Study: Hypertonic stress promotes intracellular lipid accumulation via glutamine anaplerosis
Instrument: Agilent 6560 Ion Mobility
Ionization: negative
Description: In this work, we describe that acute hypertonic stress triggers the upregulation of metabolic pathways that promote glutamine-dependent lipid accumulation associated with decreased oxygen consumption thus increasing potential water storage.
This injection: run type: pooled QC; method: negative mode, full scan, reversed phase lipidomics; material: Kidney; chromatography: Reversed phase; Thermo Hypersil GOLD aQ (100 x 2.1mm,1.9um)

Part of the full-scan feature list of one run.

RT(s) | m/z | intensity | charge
936 | 371.0080 | 1.2e4 | -
936 | 796.6222 | 1.1e4 | -
936 | 797.6215 | 9.4e3 | -
937 | 443.0141 | 1.2e4 | -
937 | 873.6773 | 9.5e3 | -
937 | 1023.0676 | 8.2e3 | -
937 | 235.0000 | 7.9e3 | -
937 | 1095.0697 | 7.7e3 | -
938 | 770.6058 | 2.4e4 | 1
938 | 805.7591 | 2.4e4 | 1
938 | 303.0042 | 1.2e4 | -
938 | 1002.7518 | 9.2e3 | -
939 | 706.6368 | 1.9e4 | 1
939 | 971.0610 | 9.5e3 | -
939 | 1011.7587 | 8.9e3 | -
940 | 345.0057 | 1.4e4 | -
940 | 284.9996 | 1.3e4 | -
940 | 1031.0677 | 8.2e3 | -
941 | 264.9908 | 1.2e4 | -
941 | 266.9985 | 1.1e4 | -
941 | 292.9978 | 1.1e4 | -
942 | 731.7253 | 1.6e4 | 1
942 | 242.9911 | 1.5e4 | -
942 | 431.0070 | 1.4e4 | -
942 | 263.0024 | 1.3e4 | -
942 | 311.1688 | 1.1e4 | -
942 | 212.9975 | 9.6e3 | -
942 | 1045.0637 | 7.8e3 | -
943 | 772.6228 | 2.0e4 | 1
943 | 901.6677 | 1.2e4 | -
943 | 806.6218 | 1.1e4 | -
943 | 315.0044 | 1.1e4 | -
943 | 219.0039 | 9.0e3 | -
943 | 939.6833 | 8.0e3 | -
943 | 762.5636 | 7.7e3 | -
944 | 790.5509 | 1.8e4 | -
944 | 1047.0613 | 8.0e3 | -
944 | 1053.0682 | 7.9e3 | -
945 | 254.9871 | 1.4e4 | -
945 | 771.6333 | 1.1e4 | -
945 | 875.6591 | 9.8e3 | -
945 | 233.0034 | 9.7e3 | -
946 | 845.7930 | 2.4e4 | 1
946 | 652.6242 | 1.8e4 | -
946 | 239.0591 | 1.2e4 | -
946 | 817.5934 | 1.2e4 | -
947 | 381.0014 | 1.6e4 | -
947 | 666.5092 | 1.6e4 | -
947 | 276.9924 | 1.4e4 | -
947 | 298.9933 | 1.3e4 | -
947 | 299.0112 | 1.2e4 | -
947 | 952.7365 | 1.1e4 | -
947 | 667.0379 | 1.1e4 | -
947 | 218.9880 | 9.8e3 | -
947 | 786.5286 | 8.1e3 | -
948 | 761.7353 | 2.4e4 | 1
948 | 983.7314 | 1.7e4 | -
948 | 914.6669 | 1.2e4 | -
948 | 264.9958 | 1.2e4 | -
949 | 255.0036 | 1.0e4 | -
949 | 1071.0687 | 8.7e3 | -
949 | 235.0001 | 8.4e3 | -
949 | 776.5460 | 8.2e3 | -
950 | 896.6737 | 2.0e4 | 1
950 | 830.5917 | 1.4e4 | -
950 | 1012.7705 | 1.4e4 | 1
950 | 631.0268 | 1.3e4 | -
950 | 162.9825 | 1.2e4 | -
950 | 1059.0648 | 8.0e3 | -
951 | 351.0062 | 1.7e4 | -
951 | 1035.7622 | 1.3e4 | 1
951 | 305.0202 | 1.2e4 | -
951 | 1013.0661 | 9.1e3 | -
951 | 1029.0649 | 9.1e3 | -
952 | 816.5862 | 2.0e4 | -
952 | 266.9988 | 1.2e4 | -
952 | 847.0522 | 1.1e4 | -
952 | 861.0530 | 1.1e4 | -
952 | 1001.0615 | 9.4e3 | -
952 | 186.9995 | 8.9e3 | -
952 | 155.0709 | 8.8e3 | -
952 | 1075.0608 | 7.8e3 | -
953 | 814.6329 | 2.2e4 | 1
953 | 817.7961 | 1.7e4 | 1
953 | 1165.7627 | 1.4e4 | 1
953 | 815.7842 | 1.0e4 | -
953 | 1033.0624 | 8.8e3 | -
953 | 1043.0657 | 8.0e3 | -
954 | 1191.7791 | 2.0e4 | 1
954 | 938.6826 | 1.6e4 | 1
954 | 559.0265 | 1.4e4 | -
954 | 304.9970 | 1.3e4 | -
954 | 411.0126 | 1.2e4 | -
954 | 425.0118 | 1.2e4 | -
954 | 347.0074 | 1.2e4 | -
954 | 1037.0664 | 8.6e3 | -
954 | 1049.0622 | 8.2e3 | -
954 | 1009.0654 | 8.0e3 | -
954 | 212.9966 | 7.9e3 | -
955 | 852.6146 | 1.6e4 | -
955 | 283.0036 | 1.3e4 | -
955 | 279.0018 | 1.0e4 | -
955 | 243.0044 | 9.5e3 | -
955 | 223.0006 | 8.7e3 | -
955 | 271.1901 | 8.5e3 | -
955 | 265.0088 | 8.4e3 | -
955 | 1045.0642 | 8.3e3 | -
955 | 1025.0669 | 8.2e3 | -
955 | 1027.0650 | 8.1e3 | -
955 | 1097.0689 | 7.6e3 | -
956 | 276.9964 | 1.7e4 | -
956 | 495.0172 | 1.5e4 | -
956 | 251.0031 | 1.0e4 | -
956 | 999.0640 | 9.3e3 | -
956 | 214.9951 | 8.5e3 | -
956 | 1035.0656 | 8.3e3 | -
957 | 226.9964 | 1.9e4 | -
957 | 988.7677 | 1.5e4 | 1
957 | 531.0168 | 1.4e4 | -
957 | 273.0087 | 1.3e4 | -
957 | 176.9979 | 1.2e4 | -
957 | 327.0028 | 1.2e4 | -
957 | 245.0016 | 1.2e4 | -
957 | 903.8252 | 1.0e4 | -
957 | 877.0547 | 1.0e4 | -
957 | 983.0628 | 9.0e3 | -
957 | 260.9969 | 8.7e3 | -
958 | 144.9917 | 1.8e4 | -
958 | 369.0334 | 1.0e4 | -
958 | 271.0031 | 1.0e4 | -
958 | 905.8385 | 8.4e3 | -
958 | 961.8705 | 8.1e3 | -
959 | 244.9852 | 1.6e4 | -
959 | 243.1596 | 9.6e3 | -
959 | 173.0450 | 9.1e3 | -
959 | 1041.0672 | 8.2e3 | -
960 | 241.0074 | 1.5e4 | -
960 | 493.0212 | 1.2e4 | -
960 | 733.7098 | 8.4e3 | -
961 | 760.6210 | 1.8e4 | 1
961 | 577.5917 | 1.5e4 | -
962 | 940.6859 | 2.0e4 | 1
962 | 215.0917 | 8.4e3 | -
962 | 549.5252 | 8.4e3 | -
962 | 1043.0646 | 8.2e3 | -
963 | 829.7988 | 2.0e4 | 1
963 | 776.7548 | 8.5e3 | -
964 | 806.7648 | 8.4e3 | -
965 | 1687.3620 | 1.0e4 | 1
966 | 239.0591 | 1.4e4 | -
966 | 1030.7828 | 1.1e4 | -
966 | 313.0779 | 1.0e4 | -
966 | 292.9998 | 9.2e3 | -
966 | 854.6561 | 9.0e3 | -
966 | 891.8319 | 8.8e3 | -
967 | 876.6800 | 2.0e4 | 1
967 | 757.7425 | 1.1e4 | -
968 | 799.6683 | 2.1e4 | 1
968 | 745.7392 | 1.2e4 | -
968 | 995.6640 | 1.2e4 | -
968 | 833.6112 | 1.1e4 | -
968 | 591.5717 | 8.4e3 | -
970 | 411.0096 | 1.3e4 | -
970 | 848.8069 | 1.1e4 | -
970 | 866.6629 | 1.1e4 | -
970 | 271.1906 | 9.5e3 | -
970 | 896.6412 | 9.1e3 | -
970 | 956.6549 | 8.2e3 | -
970 | 947.8670 | 7.9e3 | -
970 | 415.2321 | 7.9e3 | -
971 | 264.9958 | 1.1e4 | -
972 | 818.8004 | 8.8e3 | -
973 | 663.6300 | 8.4e3 | -
974 | 591.6060 | 1.4e4 | -
974 | 863.6535 | 1.1e4 | -
974 | 272.9966 | 1.1e4 | -
974 | 931.8649 | 9.5e3 | -
976 | 708.6508 | 2.4e4 | 1
976 | 873.8238 | 1.0e4 | -
976 | 273.0155 | 1.0e4 | -
976 | 1063.7935 | 7.6e3 | -
977 | 773.7723 | 1.4e4 | -
978 | 887.8391 | 1.6e4 | 1
978 | 1014.7855 | 1.5e4 | 1
978 | 313.2377 | 7.8e3 | -
979 | 680.6550 | 1.9e4 | -
980 | 443.0189 | 1.1e4 | -
980 | 705.6742 | 8.4e3 | -
981 | 962.7569 | 1.1e4 | -
982 | 803.7808 | 1.7e4 | 1
982 | 329.1602 | 8.2e3 | -
984 | 273.0086 | 1.3e4 | -
985 | 1016.7992 | 8.3e3 | -
986 | 337.0069 | 1.3e4 | -
986 | 209.0030 | 1.2e4 | -
986 | 270.9978 | 9.7e3 | -
986 | 861.8235 | 9.6e3 | -
986 | 260.9999 | 9.6e3 | -
987 | 1194.9223 | 1.3e4 | -
987 | 271.0025 | 9.9e3 | -
988 | 531.0121 | 1.4e4 | -
988 | 264.9909 | 1.3e4 | -
988 | 266.9880 | 1.2e4 | -
988 | 265.0089 | 1.0e4 | -
988 | 259.1182 | 9.0e3 | -
989 | 359.0029 | 1.6e4 | -
989 | 812.6524 | 1.1e4 | -
990 | 254.9869 | 1.5e4 | -
990 | 267.0048 | 1.1e4 | -
990 | 255.0046 | 1.1e4 | -
990 | 271.1905 | 8.5e3 | -
991 | 247.0000 | 1.6e4 | -
991 | 990.7858 | 1.4e4 | 1
991 | 1006.7812 | 1.4e4 | -
991 | 1294.9154 | 1.2e4 | -
991 | 207.0021 | 8.4e3 | -
991 | 198.9994 | 7.8e3 | -
992 | 875.8414 | 2.0e4 | 1
992 | 581.0205 | 1.4e4 | -
992 | 245.0018 | 1.4e4 | -
992 | 525.0237 | 1.4e4 | -
992 | 967.0597 | 1.1e4 | -
992 | 1125.0712 | 8.6e3 | -
993 | 964.7728 | 2.0e4 | 1
993 | 263.0012 | 1.4e4 | -
993 | 347.0052 | 1.2e4 | -
993 | 1032.7980 | 1.2e4 | -
993 | 965.0605 | 1.1e4 | -
993 | 1037.7857 | 9.8e3 | -
994 | 573.0281 | 1.4e4 | -
994 | 266.9989 | 1.1e4 | -
994 | 369.0335 | 1.0e4 | -
995 | 244.9856 | 1.6e4 | -
995 | 871.8467 | 9.9e3 | -
996 | 1065.8105 | 1.1e4 | -
996 | 1143.0721 | 8.6e3 | -
997 | 595.0240 | 1.4e4 | -
997 | 186.9992 | 1.2e4 | -
997 | 873.8509 | 9.1e3 | -
997 | 1175.0734 | 8.5e3 | -
997 | 1153.0733 | 7.7e3 | -
998 | 233.0037 | 1.1e4 | -
998 | 1089.0678 | 9.4e3 | -
998 | 1013.7775 | 9.3e3 | -
999 | 445.0138 | 1.6e4 | -
999 | 369.0025 | 1.6e4 | -
999 | 242.9893 | 1.5e4 | -
999 | 693.0373 | 1.5e4 | -
999 | 966.7851 | 1.1e4 | -
999 | 259.1186 | 9.2e3 | -
999 | 1187.0761 | 8.0e3 | -
999 | 1121.0663 | 7.9e3 | -
1000 | 367.0088 | 1.6e4 | -
1000 | 531.0145 | 1.5e4 | -
1000 | 337.0002 | 1.4e4 | -
1000 | 254.9955 | 1.3e4 | -
1000 | 214.9953 | 1.1e4 | -
1000 | 787.7885 | 1.1e4 | -
1001 | 940.7693 | 2.2e4 | 1
1001 | 589.0299 | 1.4e4 | -
1001 | 209.0038 | 1.1e4 | -
1001 | 251.0027 | 1.1e4 | -
1002 | 449.0159 | 1.7e4 | -
1002 | 687.0374 | 1.3e4 | -
1002 | 264.9954 | 1.3e4 | -
1002 | 1139.0743 | 8.0e3 | -
1003 | 1008.7984 | 2.3e4 | 1
1003 | 399.0115 | 1.7e4 | -
1003 | 1394.9134 | 8.3e3 | -
1004 | 286.9985 | 1.7e4 | -
1004 | 254.9925 | 1.6e4 | -
1004 | 395.0092 | 1.6e4 | -
1004 | 461.0182 | 1.5e4 | -
1004 | 621.0328 | 1.3e4 | -
1004 | 539.0247 | 1.3e4 | -
1004 | 401.0386 | 9.9e3 | -
1004 | 803.8053 | 9.8e3 | -
1004 | 198.9999 | 8.6e3 | -
1004 | 597.5288 | 8.5e3 | -
1004 | 1137.0706 | 7.7e3 | -
1005 | 483.0189 | 1.7e4 | -
1005 | 601.0292 | 1.7e4 | -
1005 | 242.9897 | 1.7e4 | -
1005 | 627.0311 | 1.5e4 | -
1005 | 619.6388 | 1.4e4 | -
1005 | 821.0485 | 1.3e4 | -
1005 | 861.0518 | 1.3e4 | -
1005 | 305.0202 | 1.1e4 | -
1005 | 210.9999 | 1.1e4 | -
1006 | 244.9923 | 1.8e4 | -
1006 | 369.0077 | 1.7e4 | -
1006 | 304.9976 | 1.5e4 | -
1006 | 263.0024 | 1.3e4 | -
1006 | 630.9632 | 9.4e3 | -
1006 | 234.9997 | 9.3e3 | -
1006 | 1165.0717 | 7.9e3 | -
1007 | 577.0272 | 1.5e4 | -
1007 | 535.0225 | 1.4e4 | -
1007 | 305.0047 | 1.4e4 | -
1007 | 719.0403 | 1.4e4 | -
1007 | 1144.9264 | 1.2e4 | -
1007 | 252.9904 | 1.2e4 | -
1007 | 250.9943 | 1.1e4 | -
1007 | 1003.0621 | 1.0e4 | -
1008 | 533.0233 | 1.5e4 | -
1008 | 337.0074 | 1.4e4 | -
1008 | 271.0039 | 1.2e4 | -
1008 | 216.9912 | 1.2e4 | -
1008 | 1171.0794 | 7.8e3 | -
1009 | 569.0259 | 1.7e4 | -
1009 | 929.8878 | 9.5e3 | -
1010 | 943.0585 | 1.1e4 | -
1010 | 1343.8998 | 8.7e3 | -
1011 | 559.0263 | 1.6e4 | -
1011 | 377.0092 | 1.5e4 | -
1011 | 329.0045 | 1.4e4 | -
1011 | 224.9980 | 1.4e4 | -
1011 | 273.0084 | 1.3e4 | -
1011 | 255.0043 | 1.2e4 | -
1011 | 220.9848 | 9.9e3 | -
1011 | 898.6891 | 9.8e3 | -
1011 | 1369.9148 | 9.3e3 | -
1012 | 401.0092 | 2.0e4 | -
1012 | 611.0307 | 1.6e4 | -
1012 | 459.0170 | 1.4e4 | -
1012 | 1344.9091 | 1.4e4 | -
1012 | 315.0062 | 1.3e4 | -
1012 | 857.0511 | 1.2e4 | -
1012 | 267.0054 | 1.1e4 | -
1012 | 1005.0635 | 1.0e4 | -
1013 | 543.0262 | 1.5e4 | -
1013 | 773.0439 | 1.3e4 | -
1013 | 763.0438 | 1.3e4 | -
1013 | 845.8273 | 9.8e3 | -
1013 | 1201.0781 | 7.8e3 | -
1014 | 345.0035 | 1.6e4 | -
1014 | 805.0468 | 1.3e4 | -
1014 | 817.0490 | 1.3e4 | -
1014 | 931.0575 | 1.2e4 | -
1014 | 251.0019 | 1.1e4 | -
1014 | 1047.0645 | 1.0e4 | -
1014 | 1141.0754 | 8.1e3 | -
1015 | 529.0244 | 1.7e4 | -
1015 | 731.0392 | 1.2e4 | -
1015 | 170.9881 | 9.5e3 | -
1015 | 1395.9270 | 9.4e3 | -
1016 | 319.0021 | 2.1e4 | -
1016 | 561.0275 | 1.6e4 | -
1016 | 439.0136 | 1.5e4 | -
1016 | 783.0455 | 1.3e4 | -
1016 | 875.0531 | 1.2e4 | -
1016 | 881.0534 | 1.2e4 | -
1016 | 997.7929 | 1.0e4 | -
1016 | 630.9625 | 8.9e3 | -
1016 | 1023.8072 | 8.3e3 | -
1016 | 154.9931 | 7.8e3 | -
1017 | 527.0231 | 1.6e4 | -
1017 | 755.0428 | 1.5e4 | -
1017 | 713.0395 | 1.3e4 | -
1017 | 899.0556 | 1.2e4 | -
1017 | 265.0090 | 1.0e4 | -
1017 | 243.0047 | 9.7e3 | -
1017 | 1067.0685 | 9.2e3 | -
1018 | 231.0030 | 1.5e4 | -
1018 | 633.6517 | 1.3e4 | -
1018 | 921.0569 | 1.1e4 | -
1018 | 790.5510 | 7.7e3 | -
1018 | 597.5279 | 7.6e3 | -
1019 | 567.0250 | 1.5e4 | -
1019 | 647.0333 | 1.4e4 | -
1019 | 685.0385 | 1.3e4 | -
1019 | 260.9993 | 1.2e4 | -
1019 | 219.0034 | 1.1e4 | -
1019 | 166.9933 | 8.4e3 | -
1019 | 185.0817 | 7.6e3 | -
1020 | 230.9873 | 2.1e4 | -
1020 | 369.0037 | 1.8e4 | -
1020 | 431.0036 | 1.6e4 | -
1020 | 241.0087 | 1.4e4 | -
1020 | 703.0400 | 1.4e4 | -
1020 | 1123.0719 | 8.5e3 | -
1020 | 201.1127 | 8.1e3 | -
1021 | 683.0366 | 1.5e4 | -
1021 | 294.9987 | 1.5e4 | -
1021 | 283.0031 | 1.4e4 | -
1021 | 347.0066 | 1.4e4 | -
1021 | 765.0440 | 1.3e4 | -
1021 | 667.0359 | 1.3e4 | -
1021 | 985.0611 | 1.1e4 | -
1021 | 240.9902 | 9.3e3 | -
1022 | 194.9893 | 2.3e4 | -
1022 | 1447.9608 | 2.1e4 | 1
1022 | 477.0224 | 1.5e4 | -
1022 | 917.8879 | 1.2e4 | -
1022 | 1155.0768 | 8.1e3 | -
1023 | 479.0205 | 1.6e4 | -
1023 | 273.0142 | 1.3e4 | -
1023 | 919.0563 | 1.1e4 | -
1023 | 212.9972 | 1.1e4 | -
1023 | 994.9358 | 9.5e3 | -
